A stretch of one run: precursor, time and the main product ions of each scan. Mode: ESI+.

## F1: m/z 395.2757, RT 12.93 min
57.0696 <100.0>
86.0959 <84.6>
95.0850 <66.0>
104.1061 <81.6>
110.0517 <45.3>
140.0020 <48.9>
140.9710 <46.2>
184.0725 <75.1>
240.1003 <59.0>
242.0662 <50.5>
249.0728 <52.4>

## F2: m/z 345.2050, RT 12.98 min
56.9643 <14.2>
57.0698 <4.8>
67.0538 <4.2>
69.0695 <6.0>
81.0694 <7.9>
93.0694 <5.4>
95.0847 <12.2>
104.1072 <5.3>
119.0855 <7.2>
121.1006 <8.2>
128.9849 <4.3>
157.0469 <3.7>
159.1163 <3.8>
299.1525 <5.5>
299.1933 <12.4>
317.2008 <6.2>
327.2320 <6.1>
345.2079 <100.0>

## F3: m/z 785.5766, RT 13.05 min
60.0803 <4.5>
86.0957 <18.9>
87.0991 <4.5>
124.9991 <11.1>
184.0726 <100.0>
185.0759 <27.8>
186.0771 <19.9>

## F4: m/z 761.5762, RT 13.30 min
60.0803 <4.0>
86.0958 <16.1>
87.0992 <5.1>
124.9991 <8.7>
184.0727 <100.0>
185.0760 <35.3>
186.0772 <27.1>
187.0802 <3.2>

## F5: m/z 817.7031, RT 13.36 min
60.0803 <3.3>
86.0957 <14.2>
124.9989 <8.4>
184.0726 <100.0>
185.0757 <23.8>
186.0769 <8.0>

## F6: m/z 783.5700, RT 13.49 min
86.0957 <13.8>
124.9991 <6.8>
146.9810 <4.3>
184.0726 <100.0>
185.0759 <12.6>

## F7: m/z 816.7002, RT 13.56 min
60.0803 <3.2>
86.0957 <14.9>
124.9991 <9.0>
184.0726 <100.0>
185.0760 <12.7>

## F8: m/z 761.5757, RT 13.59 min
60.0803 <4.9>
86.0958 <16.5>
87.0992 <5.7>
124.9991 <9.1>
184.0727 <100.0>
185.0759 <33.1>
186.0771 <25.0>
187.0807 <3.7>

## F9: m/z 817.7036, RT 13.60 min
60.0803 <3.2>
86.0957 <16.1>
87.0992 <3.1>
124.9991 <8.5>
184.0726 <100.0>
185.0758 <22.6>
186.0771 <9.2>

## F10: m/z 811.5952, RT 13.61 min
60.0803 <3.1>
86.0957 <18.6>
124.9991 <8.7>
146.9809 <6.5>
184.0726 <100.0>
185.0759 <19.2>
186.0771 <12.9>

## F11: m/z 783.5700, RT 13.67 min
60.0805 <3.0>
86.0959 <13.5>
124.9992 <7.7>
184.0726 <100.0>
185.0759 <13.0>

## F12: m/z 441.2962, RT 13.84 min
315.1558 <6.8>
321.2095 <57.5>
339.2198 <100.0>
353.2355 <6.7>
357.2309 <6.8>
395.2466 <5.5>
441.2973 <54.1>

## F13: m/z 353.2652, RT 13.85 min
56.9643 <10.5>
67.0537 <3.7>
69.0693 <3.2>
72.0801 <5.7>
81.0693 <3.5>
95.0848 <3.0>
321.2085 <22.9>
339.2189 <100.0>
353.2667 <58.2>

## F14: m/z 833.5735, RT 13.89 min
55.0540 <3.1>
67.0537 <3.7>
71.0724 <12.5>
81.0695 <3.3>
86.0958 <95.2>
124.9990 <7.8>
146.9810 <71.3>
184.0726 <79.4>
185.0759 <6.7>
610.5916 <7.5>
650.5823 <100.0>
774.5737 <24.8>

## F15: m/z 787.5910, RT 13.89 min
60.0803 <4.3>
86.0958 <16.5>
87.0992 <4.3>
124.9991 <9.6>
184.0726 <100.0>
185.0759 <31.7>
186.0771 <22.3>

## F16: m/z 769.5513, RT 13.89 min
60.0803 <3.0>
86.0957 <17.8>
124.9991 <7.2>
146.9810 <18.6>
184.0727 <100.0>
185.0759 <12.6>
586.4898 <3.3>

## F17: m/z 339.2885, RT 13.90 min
55.0175 <4.2>
55.0538 <69.0>
57.0331 <42.7>
57.0694 <49.5>
67.0537 <41.5>
69.0693 <100.0>
71.0849 <22.2>
79.0536 <15.7>
81.0692 <55.3>
83.0849 <71.5>
85.1004 <10.3>
93.0692 <21.0>
95.0848 <57.4>
97.0641 <8.8>
97.1004 <47.3>
107.0848 <14.9>
109.1005 <33.1>
111.0795 <9.2>
111.1160 <13.3>
121.1004 <23.3>
123.1160 <11.2>
125.0959 <3.1>
135.1161 <22.9>
139.1109 <4.8>
149.1317 <9.4>
163.1472 <4.9>
190.9999 <5.6>
247.2421 <5.9>
265.2527 <6.7>
339.2892 <85.3>

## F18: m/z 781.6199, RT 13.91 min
60.0803 <3.3>
86.0957 <19.5>
124.9991 <8.4>
146.9810 <14.5>
184.0726 <100.0>
598.4894 <4.4>

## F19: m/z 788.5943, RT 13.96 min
60.0803 <3.0>
86.0958 <13.9>
124.9991 <7.2>
184.0727 <100.0>
185.0760 <13.4>
186.0771 <14.0>

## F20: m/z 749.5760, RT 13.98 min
60.0803 <4.3>
86.0958 <14.5>
87.0992 <3.3>
124.9991 <7.5>
146.9810 <29.1>
184.0726 <100.0>
185.0760 <34.9>
186.0772 <26.6>
187.0800 <3.6>
625.5097 <4.6>

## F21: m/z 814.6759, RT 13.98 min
60.0803 <3.8>
86.0957 <16.7>
124.9991 <9.5>
184.0726 <100.0>
185.0759 <18.5>
186.0771 <11.5>

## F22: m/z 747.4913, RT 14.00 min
60.0803 <3.0>
86.0957 <12.5>
124.9991 <7.5>
146.9810 <13.6>
184.0726 <100.0>
185.0760 <14.2>

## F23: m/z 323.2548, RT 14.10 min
56.9643 <100.0>
74.9747 <4.1>
92.9851 <11.8>

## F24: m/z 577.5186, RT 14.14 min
55.0539 <38.3>
57.0695 <89.2>
67.0538 <52.1>
69.0695 <70.5>
71.0851 <62.1>
79.0538 <12.0>
81.0694 <95.1>
83.0850 <70.8>
85.0642 <5.8>
85.1007 <37.3>
91.0539 <8.3>
93.0694 <18.0>
95.0850 <100.0>
97.0644 <5.9>
97.1007 <46.4>
105.0694 <14.9>
107.0850 <18.2>
109.1007 <53.0>
111.1163 <16.1>
119.0850 <11.5>
121.1007 <36.2>
123.1163 <41.2>
133.1007 <4.8>
135.1163 <21.7>
137.1320 <11.2>
139.1113 <6.2>
147.1163 <62.9>
149.1320 <12.8>
151.1476 <6.2>
163.1478 <5.3>
165.1270 <35.5>
165.1632 <5.4>
239.2367 <13.8>
247.2418 <6.1>
265.2526 <16.0>
577.5185 <77.6>

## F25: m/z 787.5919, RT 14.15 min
60.0803 <3.5>
86.0957 <14.2>
87.0992 <4.3>
124.9991 <8.4>
184.0727 <100.0>
185.0759 <34.6>
186.0772 <24.2>

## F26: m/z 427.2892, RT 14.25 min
133.0340 <11.0>
143.0179 <3.6>
161.0290 <100.0>
179.0399 <4.2>
361.2806 <5.4>
427.2890 <12.6>

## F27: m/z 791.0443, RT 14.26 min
86.0958 <13.8>
124.9991 <7.6>
184.0727 <100.0>
185.0760 <11.8>

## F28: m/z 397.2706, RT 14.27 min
56.9644 <9.1>
57.0697 <8.4>
69.0695 <3.8>
98.9748 <5.5>
196.1360 <4.1>
323.2265 <25.9>
341.2355 <100.0>
355.2505 <5.1>
359.2458 <31.5>
397.2752 <5.8>

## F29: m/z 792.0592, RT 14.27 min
60.0804 <3.4>
86.0958 <15.0>
124.9992 <9.4>
184.0727 <100.0>
185.0761 <13.4>
186.0772 <4.2>

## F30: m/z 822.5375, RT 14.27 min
60.0803 <3.1>
71.0724 <3.3>
86.0958 <23.4>
124.9991 <8.5>
162.9550 <11.3>
184.0727 <100.0>
185.0759 <9.1>
186.0770 <3.2>

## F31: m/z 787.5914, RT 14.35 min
60.0803 <4.0>
86.0958 <16.0>
87.0992 <4.1>
124.9991 <8.1>
184.0727 <100.0>
185.0760 <35.4>
186.0772 <26.6>

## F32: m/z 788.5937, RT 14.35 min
60.0804 <3.9>
67.0537 <4.1>
69.0330 <3.2>
69.0694 <3.3>
71.0724 <4.3>
79.0535 <3.2>
81.0693 <4.2>
86.0958 <33.6>
87.0991 <3.3>
93.0693 <3.8>
95.0849 <4.0>
124.9991 <7.1>
146.9811 <37.0>
184.0727 <100.0>
185.0760 <24.4>
186.0772 <24.0>
187.0803 <5.6>
279.2678 <6.9>
605.4911 <6.3>
729.4845 <7.7>

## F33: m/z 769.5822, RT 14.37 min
60.0803 <3.9>
86.0958 <20.3>
87.0991 <4.0>
124.9992 <9.9>
184.0727 <100.0>
185.0759 <33.4>
186.0771 <24.5>

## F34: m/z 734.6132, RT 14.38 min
86.0957 <12.5>
87.0992 <3.3>
124.9991 <6.4>
184.0726 <100.0>
185.0759 <33.4>
186.0771 <27.3>
187.0801 <3.4>

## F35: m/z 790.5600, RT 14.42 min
67.0536 <3.1>
71.0723 <3.9>
81.0692 <3.4>
86.0957 <30.2>
87.0992 <4.6>
104.1063 <4.0>
124.9992 <8.3>
146.9810 <19.9>
184.0726 <100.0>
185.0759 <11.8>
731.4892 <3.4>

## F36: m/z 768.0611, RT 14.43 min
86.0958 <13.1>
124.9992 <7.6>
184.0728 <100.0>
185.0761 <15.6>

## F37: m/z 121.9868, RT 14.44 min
57.9344 <100.0>
59.9401 <6.7>
79.0536 <4.9>
94.0645 <5.0>
107.9708 <16.8>

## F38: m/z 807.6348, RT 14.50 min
57.0694 <4.3>
60.0803 <3.0>
67.0537 <3.3>
71.0724 <5.4>
71.0849 <3.8>
81.0692 <4.5>
86.0957 <40.2>
93.0692 <3.3>
95.0848 <4.3>
124.9991 <10.2>
146.9810 <58.3>
147.9845 <3.4>
184.0726 <100.0>
602.5218 <3.7>
624.5056 <17.7>
748.4941 <3.3>

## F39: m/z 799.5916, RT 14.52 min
60.0803 <3.5>
86.0958 <16.2>
87.0991 <3.6>
124.9992 <8.6>
184.0727 <100.0>
185.0759 <27.6>
186.0772 <17.9>

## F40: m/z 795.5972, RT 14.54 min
60.0804 <3.5>
86.0958 <23.7>
87.0991 <3.2>
124.9991 <7.8>
146.9811 <9.5>
184.0727 <100.0>
185.0759 <22.6>
186.0772 <15.4>
612.5681 <6.4>

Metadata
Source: Homo sapiens
Acquired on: Orbitrap Fusion Lumos
Preparation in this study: Plasma protein precipitation with cold ethanol, reconstituted; Vanquish UPLC, Acquity HSS T3 C18 column, 350 uL/min, 45 C; Orbitrap Fusion Lumos, positive mode.
Group: suite 2 material C
Extract: cold ethanol protein precipitation
Method: C18 HSS T3, positive mode
Material: plasma (NIST RM 8231 suite)
Dataset: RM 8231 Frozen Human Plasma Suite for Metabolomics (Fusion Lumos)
